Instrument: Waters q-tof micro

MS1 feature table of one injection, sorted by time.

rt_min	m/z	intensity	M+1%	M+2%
6.01	784.613	2.3e3	74	-
6.01	972.755	2.0e3	-	-
6.01	944.713	6.6e3	56	55
6.01	774.589	2.0e3	-	-
6.01	973.746	1.3e3	48	-
6.02	849.681	4.4e3	81	-
6.02	945.708	3.2e3	-	-
6.02	823.672	2.0e3	-	-
6.02	811.671	5.7e3	55	-
6.02	830.712	1.4e3	-	-
6.02	826.687	1.3e3	-	-
6.02	711.533	4.6e3	53	29
6.02	775.629	3.1e3	-	-
6.02	708.510	3.0e3	47	-
6.02	690.609	2.6e3	-	-
6.02	822.679	2.3e3	-	-
6.02	972.743	2.0e3	-	-
6.02	880.692	1.9e3	-	-
6.02	804.685	1.9e3	-	-
6.03	690.600	3.3e3	39	16
6.03	622.611	2.4e3	54	-
6.03	644.598	2.2e3	-	-
6.03	792.681	1.8e3	-	-
6.03	695.559	3.9e3	-	-
6.03	805.655	2.7e3	-	-
6.04	774.630	4.1e3	34	-
6.04	602.587	1.4e3	-	-
6.04	920.710	4.0e3	49	-
6.04	642.579	1.9e3	35	-
6.04	722.505	1.6e3	-	-
6.04	671.609	1.3e3	-	-
6.04	878.701	8.6e3	71	19
6.04	826.630	2.4e3	-	-
6.06	593.600	4.1e3	33	-
6.06	618.578	1.9e3	-	-
6.06	688.614	1.7e3	49	-
6.06	666.638	1.4e3	-	-
6.06	615.585	1.4e3	-	-
6.06	918.694	4.5e3	-	-
6.06	841.680	1.9e3	-	-
6.06	712.391	1.5e3	-	-
6.07	840.642	3.3e3	-	-
6.07	651.650	2.1e3	37	-
6.07	656.596	5.3e3	-	-
6.07	874.667	4.1e3	68	-
6.07	685.519	3.8e3	46	25
6.07	891.653	2.5e3	78	-
6.07	839.650	2.3e3	-	-
6.08	596.597	2.4e3	-	-
6.08	805.690	2.2e3	-	-
6.08	848.689	2.1e3	-	-
6.08	664.585	2.1e3	-	-
6.08	777.416	1.8e3	-	-
6.08	672.570	4.9e3	46	-
6.08	841.628	1.5e3	-	-
6.08	616.602	6.5e3	47	-
6.08	692.666	3.7e3	50	-
6.08	634.615	3.4e3	45	-
6.08	657.594	3.1e3	-	-
6.08	848.673	1.3e3	-	-
6.09	850.666	4.4e3	-	-
6.09	829.693	9.1e3	-	-
6.09	834.680	7.3e3	57	18
6.09	798.636	4.1e3	52	-
6.09	650.642	3.1e3	-	-
6.09	635.613	1.6e3	-	-
6.09	972.746	1.4e3	-	-
6.09	812.698	1.0e4	72	31
6.09	790.561	4.7e3	45	-
6.09	894.690	3.5e3	52	17
6.10	721.508	4.4e3	41	-
6.10	695.538	1.8e3	-	-
6.10	830.695	3.7e3	-	-
6.10	834.638	2.6e3	-	-
6.10	814.640	3.9e3	-	-
6.10	844.667	2.1e3	63	-
6.10	799.649	1.8e3	-	-
6.10	817.701	1.6e3	-	-
6.10	642.616	1.3e3	-	-
6.11	784.624	3.8e3	45	-
6.11	736.539	1.4e3	-	-
6.11	826.645	3.9e3	-	-
6.11	651.467	1.4e3	-	-
6.11	648.628	7.9e3	53	-
6.11	788.615	2.3e3	55	-
6.11	707.680	1.6e3	24	-
6.12	686.586	3.6e3	51	-
6.12	706.685	2.6e3	49	15
6.12	791.566	1.8e3	-	-
6.12	835.641	1.6e3	-	-
6.12	670.610	4.8e3	51	12
6.12	809.632	4.0e3	-	-
6.13	709.382	8.0e3	-	-
6.13	751.411	3.7e3	-	-
6.13	786.676	2.6e3	77	-
6.13	780.581	1.4e3	-	-
6.13	810.668	1.3e3	-	-
6.14	750.409	8.2e3	-	-
6.14	711.381	5.0e3	38	-
6.14	752.408	4.4e3	63	-
